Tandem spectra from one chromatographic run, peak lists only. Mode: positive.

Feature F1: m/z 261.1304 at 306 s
    261.132 <100>
    239.103 <20>
    238.031 <26>
    236.885 <29>
    235.141 <21>
    233.121 <17>
    232.857 <21>
    227.176 <26>
    222.001 <30>
    221.154 <30>
    221.010 <26>
    219.932 <20>
    204.029 <12>
    203.977 <22>
    203.090 <23>
    202.945 <35>
    200.120 <19>
    190.131 <22>
    184.798 <20>
    178.991 <25>
    175.044 <33>
    173.111 <18>
    172.095 <8>
    150.054 <28>
    143.999 <27>
    136.077 <25>

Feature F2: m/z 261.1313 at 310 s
    253.229 <57>
    250.934 <45>
    245.157 <39>
    245.079 <41>
    238.098 <100>
    233.088 <56>
    228.987 <54>
    220.029 <54>
    206.255 <72>
    204.027 <66>
    203.989 <55>
    203.041 <62>
    197.010 <52>
    193.117 <62>
    186.109 <34>
    178.956 <82>
    162.007 <64>
    160.986 <42>
    158.016 <60>
    157.824 <74>
    145.933 <75>
    144.003 <61>

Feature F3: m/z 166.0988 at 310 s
    166.101 <29>
    149.937 <24>
    149.072 <36>
    148.085 <21>
    146.996 <26>
    146.021 <22>
    143.996 <33>
    137.102 <27>
    128.088 <7>
    125.986 <80>
    125.081 <30>
    124.086 <65>
    120.986 <30>
    120.098 <10>
    120.076 <25>
    108.078 <21>
    107.066 <38>
    84.959 <100>

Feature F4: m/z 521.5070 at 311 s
    519.301 <42>
    513.171 <38>
    509.511 <55>
    507.497 <98>
    506.938 <55>
    505.328 <41>
    499.490 <42>
    499.006 <57>
    498.494 <100>
    489.486 <51>
    484.169 <53>
    476.834 <42>
    476.183 <36>
    462.080 <78>
    453.932 <34>
    451.487 <53>
    442.475 <45>
    431.970 <55>
    425.363 <51>
    415.166 <55>
    413.111 <55>
    364.298 <36>
    358.135 <42>
    351.078 <34>
    347.029 <52>
    339.232 <45>
    331.043 <70>
    323.233 <66>
    321.930 <42>
    321.202 <38>
    301.037 <45>
    295.191 <38>
    250.912 <52>
    241.899 <40>
    216.072 <38>
    111.134 <34>

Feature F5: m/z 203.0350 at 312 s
    198.960 <90>
    189.961 <63>
    188.040 <15>
    180.014 <65>
    179.004 <90>
    177.200 <93>
    173.930 <73>
    165.820 <83>
    163.013 <80>
    162.006 <78>
    160.102 <72>
    159.984 <72>
    144.003 <92>
    136.036 <78>
    130.998 <42>
    130.088 <85>
    126.988 <85>
    123.117 <67>
    122.161 <53>
    119.965 <100>
    116.047 <63>
    101.061 <88>
    99.875 <8>
    97.073 <73>

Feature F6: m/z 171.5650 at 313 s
    169.077 <61>
    155.083 <57>
    154.018 <59>
    150.012 <57>
    142.053 <100>
    140.998 <75>
    139.036 <29>
    132.001 <46>
    131.931 <67>
    119.089 <77>
    114.089 <61>
    111.094 <67>
    111.014 <61>
    105.032 <64>

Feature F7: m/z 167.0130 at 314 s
    163.021 <45>
    162.010 <38>
    153.047 <27>
    149.072 <37>
    145.002 <55>
    143.999 <100>
    140.058 <56>
    132.049 <39>
    131.068 <32>
    126.992 <35>
    125.986 <44>
    125.079 <40>
    124.093 <67>
    121.028 <51>
    102.974 <40>
    84.957 <42>

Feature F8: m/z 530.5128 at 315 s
    525.928 <51>
    520.992 <57>
    520.013 <45>
    519.509 <44>
    519.015 <100>
    511.011 <58>
    510.050 <49>
    509.994 <43>
    499.784 <63>
    498.043 <58>
    489.992 <63>
    463.873 <51>
    461.205 <41>
    451.002 <46>
    446.823 <59>
    437.891 <46>
    435.104 <56>
    432.136 <48>
    381.078 <53>
    369.057 <49>
    365.939 <47>
    346.922 <44>
    338.687 <40>
    328.866 <40>
    321.983 <59>
    321.919 <40>
    320.910 <49>
    286.962 <42>
    281.175 <56>
    255.118 <91>
    228.049 <43>
    222.825 <55>
    215.033 <47>
    163.072 <65>
    150.973 <39>
    137.060 <63>

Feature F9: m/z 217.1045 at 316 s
    217.106 <100>
    206.998 <19>
    206.027 <7>
    201.179 <13>
    199.067 <21>
    196.049 <19>
    195.112 <24>
    193.001 <23>
    188.040 <20>
    178.887 <16>
    177.984 <15>
    177.118 <19>
    172.095 <19>
    163.153 <10>
    160.991 <16>
    158.066 <18>
    155.093 <24>
    152.944 <15>
    151.977 <19>
    144.101 <17>
    114.089 <16>
    109.102 <24>
    105.029 <19>
    85.031 <6>

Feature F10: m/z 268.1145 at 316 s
    259.081 <39>
    250.160 <41>
    236.102 <44>
    229.056 <41>
    209.929 <30>
    208.012 <33>
    207.053 <31>
    206.036 <51>
    204.134 <31>
    204.017 <100>
    187.122 <26>
    186.109 <34>
    185.185 <35>
    172.096 <39>
    152.996 <50>
    149.060 <50>
    149.011 <28>
    133.088 <52>
    129.105 <36>
    125.097 <41>
    112.079 <47>
    105.032 <52>
    101.057 <36>
    95.086 <57>
    87.045 <29>

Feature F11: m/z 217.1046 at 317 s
    217.106 <100>
    204.907 <2>
    202.142 <16>
    195.017 <3>
    193.007 <15>
    175.945 <19>
    169.983 <16>
    160.986 <14>
    158.084 <19>
    149.079 <16>
    137.130 <20>
    129.073 <21>
    128.983 <17>
    125.021 <27>
    123.126 <22>
    106.031 <22>
    105.033 <22>
    102.966 <4>
    97.990 <18>
    87.041 <24>

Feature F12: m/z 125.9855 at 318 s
    125.983 <24>
    115.047 <31>
    85.965 <21>
    84.982 <31>
    84.961 <100>
    82.999 <22>

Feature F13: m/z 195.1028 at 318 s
    195.105 <69>
    175.990 <13>
    175.023 <20>
    173.066 <6>
    172.946 <27>
    171.949 <21>
    168.076 <22>
    167.157 <4>
    167.070 <56>
    154.085 <11>
    153.030 <20>
    152.929 <16>
    136.930 <18>
    136.073 <100>
    121.037 <17>
    95.049 <20>
    93.069 <16>
    89.066 <21>

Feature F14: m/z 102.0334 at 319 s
    99.877 <4>
    97.028 <45>
    91.111 <5>
    91.032 <12>
    89.037 <6>
    88.023 <100>
    82.869 <7>
    82.020 <11>
    79.018 <72>

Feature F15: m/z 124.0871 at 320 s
    124.085 <100>
    112.035 <22>
    111.982 <11>
    110.983 <7>
    98.038 <17>
    91.026 <12>
    86.904 <11>
    82.020 <9>

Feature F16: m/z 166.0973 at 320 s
    166.097 <84>
    154.964 <26>
    154.935 <4>
    149.063 <21>
    149.059 <21>
    145.017 <25>
    144.039 <26>
    143.996 <55>
    140.975 <27>
    139.018 <21>
    126.073 <6>
    125.985 <100>
    125.890 <11>
    125.079 <18>
    124.087 <61>
    113.094 <24>
    112.075 <27>
    108.142 <31>
    108.045 <21>
    95.051 <26>
    84.960 <22>

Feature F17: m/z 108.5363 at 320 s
    99.949 <81>
    98.000 <30>
    97.026 <84>
    95.031 <35>
    87.001 <100>
    77.993 <11>

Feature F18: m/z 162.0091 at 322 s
    162.010 <41>
    149.052 <54>
    143.965 <7>
    142.063 <41>
    139.989 <50>
    133.063 <32>
    125.997 <49>
    121.966 <25>
    105.037 <26>
    84.963 <100>

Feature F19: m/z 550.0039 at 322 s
    546.799 <22>
    536.651 <23>
    532.808 <23>
    531.505 <26>
    527.991 <32>
    527.036 <28>
    526.993 <55>
    526.343 <43>
    519.528 <30>
    519.016 <100>
    511.510 <23>
    510.499 <28>
    506.916 <27>
    504.185 <22>
    496.571 <28>
    484.287 <22>
    474.792 <27>
    471.190 <24>
    471.013 <32>
    465.897 <21>
    458.975 <29>
    452.544 <26>
    374.766 <34>
    361.881 <22>
    338.095 <21>
    337.110 <39>
    331.224 <22>
    323.222 <21>
    323.065 <26>
    310.066 <23>
    253.140 <26>
    240.128 <21>
    228.906 <25>
    141.001 <26>
    116.000 <22>
    115.962 <32>

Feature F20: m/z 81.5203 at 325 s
    79.574 <5>
    79.522 <69>
    79.019 <100>

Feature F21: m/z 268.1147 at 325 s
    268.116 <60>
    266.182 <39>
    264.071 <48>
    252.116 <20>
    245.039 <68>
    244.041 <58>
    239.127 <50>
    238.212 <26>
    235.156 <44>
    229.222 <72>
    225.092 <39>
    221.146 <64>
    211.138 <42>
    209.118 <36>
    208.095 <43>
    203.850 <18>
    189.928 <44>
    189.041 <76>
    188.836 <17>
    187.841 <14>
    187.108 <23>
    186.120 <59>
    172.095 <100>
    167.836 <51>
    155.031 <60>
    113.060 <59>
    101.061 <58>
    98.983 <75>
    98.002 <56>
    85.099 <49>
    84.961 <49>

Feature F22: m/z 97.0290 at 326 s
    97.028 <96>
    93.499 <17>
    87.002 <100>

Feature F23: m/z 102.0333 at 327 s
    100.034 <11>
    97.027 <13>
    91.935 <5>
    91.024 <8>
    88.023 <100>
    84.960 <10>
    80.016 <7>
    79.018 <83>

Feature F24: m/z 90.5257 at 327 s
    88.023 <100>
    80.032 <4>
    79.017 <43>

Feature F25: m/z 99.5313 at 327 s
    97.029 <100>
    97.007 <57>
    96.007 <34>
    88.022 <76>
    87.005 <40>
    80.947 <31>
    79.019 <89>

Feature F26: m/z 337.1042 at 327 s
    337.104 <100>
    335.188 <9>
    335.162 <8>
    335.071 <8>
    313.060 <5>
    298.865 <10>
    296.053 <6>
    292.179 <10>
    279.156 <11>
    277.040 <12>
    274.989 <8>
    274.956 <14>
    258.930 <2>
    258.067 <7>
    255.010 <14>
    254.144 <12>
    254.090 <11>
    252.824 <11>
    243.060 <11>
    224.077 <8>
    210.125 <8>
    203.005 <9>
    201.058 <12>
    195.101 <13>
    184.901 <8>
    181.155 <10>
    151.096 <9>
    137.072 <2>
    137.014 <19>
    133.084 <13>
    97.994 <9>

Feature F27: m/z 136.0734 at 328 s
    136.074 <100>
    126.044 <15>
    125.986 <13>
    124.023 <14>
    117.931 <12>
    116.970 <14>
    115.966 <19>
    115.043 <15>
    94.063 <14>

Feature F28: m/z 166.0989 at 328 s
    166.097 <100>
    162.014 <31>
    145.011 <37>
    143.998 <78>
    135.892 <32>
    134.950 <29>
    125.987 <94>
    125.082 <41>
    124.090 <42>
    120.054 <38>
    97.991 <29>
    86.022 <8>
    84.960 <60>
    80.949 <50>
    78.107 <46>

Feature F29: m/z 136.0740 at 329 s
    136.075 <100>
    133.053 <33>
    95.082 <25>

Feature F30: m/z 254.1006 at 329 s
    254.100 <100>
    249.064 <16>
    249.042 <12>
    248.089 <18>
    243.085 <19>
    239.149 <16>
    233.039 <15>
    230.014 <7>
    217.979 <23>
    217.190 <15>
    214.873 <16>
    195.128 <16>
    195.095 <20>
    194.066 <12>
    193.922 <14>
    176.029 <20>
    173.983 <16>
    173.100 <17>
    172.096 <55>
    170.098 <17>
    162.081 <21>
    155.143 <13>
    151.977 <17>
    143.999 <22>
    141.055 <20>
    81.069 <16>

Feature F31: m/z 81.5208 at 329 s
    79.984 <10>
    79.032 <51>
    79.018 <100>

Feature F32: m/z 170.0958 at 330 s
    170.098 <100>
    162.101 <18>
    158.056 <29>
    147.035 <23>
    146.031 <20>
    143.112 <22>
    134.943 <17>
    133.911 <15>
    127.048 <20>
    107.059 <19>
    93.053 <19>
    92.049 <6>
    88.953 <13>

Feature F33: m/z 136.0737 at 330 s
    136.076 <100>
    124.056 <50>
    117.002 <49>
    116.985 <46>
    106.983 <19>
    96.063 <44>

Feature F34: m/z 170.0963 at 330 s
    170.097 <100>
    160.060 <25>
    156.070 <17>
    152.964 <19>
    152.090 <32>
    147.991 <16>
    129.021 <17>
    127.971 <19>
    110.072 <10>
    110.005 <14>

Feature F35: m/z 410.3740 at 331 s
    410.373 <100>
    391.987 <15>
    377.328 <34>
    376.322 <22>
    376.277 <16>
    369.206 <16>
    368.368 <17>
    367.363 <15>
    359.276 <17>
    352.421 <19>
    346.915 <18>
    344.859 <14>
    338.344 <18>
    334.315 <14>
    325.389 <20>
    321.962 <17>
    313.199 <16>
    312.033 <19>
    303.308 <16>
    287.144 <14>
    269.132 <14>
    266.244 <14>
    254.100 <14>
    253.242 <18>
    241.974 <16>
    239.174 <23>
    223.205 <13>
    221.223 <13>
    201.165 <14>
    179.105 <17>
    177.167 <17>
    170.149 <21>
    126.086 <18>
    112.110 <14>
    97.098 <19>
    97.060 <13>

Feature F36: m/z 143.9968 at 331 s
    143.996 <43>
    125.984 <38>
    123.022 <50>
    122.021 <41>
    121.964 <100>
    104.004 <31>
    102.973 <46>
    101.071 <30>

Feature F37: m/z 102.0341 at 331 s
    100.032 <5>
    97.131 <5>
    97.030 <24>
    96.972 <7>
    91.001 <11>
    88.023 <100>
    81.015 <17>
    80.016 <11>
    79.085 <5>
    79.018 <68>

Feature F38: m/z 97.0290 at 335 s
    95.035 <89>
    88.936 <49>
    87.002 <100>

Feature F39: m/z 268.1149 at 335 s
    251.010 <38>
    249.874 <52>
    248.045 <62>
    247.122 <56>
    247.083 <100>
    242.094 <45>
    241.139 <68>
    232.166 <65>
    229.234 <93>
    222.031 <52>
    221.152 <62>
    212.148 <76>
    211.144 <72>
    210.108 <68>
    209.877 <80>
    209.083 <77>
    197.169 <85>
    193.009 <72>
    191.103 <7>
    191.029 <86>
    186.110 <79>
    178.884 <73>
    172.092 <83>
    163.077 <45>
    136.061 <70>
    123.117 <62>
    101.958 <83>
    101.073 <46>
    101.059 <75>

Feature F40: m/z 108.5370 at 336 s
    106.033 <52>
    98.010 <92>
    96.011 <95>
    93.972 <33>
    87.006 <100>

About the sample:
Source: Homo sapiens
Mass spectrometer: maXis (Bruker Daltonics maXis series)
Preparation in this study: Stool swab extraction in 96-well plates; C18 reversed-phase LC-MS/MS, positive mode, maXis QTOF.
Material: human stool
Project: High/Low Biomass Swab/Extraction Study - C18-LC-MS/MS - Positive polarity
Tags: HighBiomass, LowBiomass
Repository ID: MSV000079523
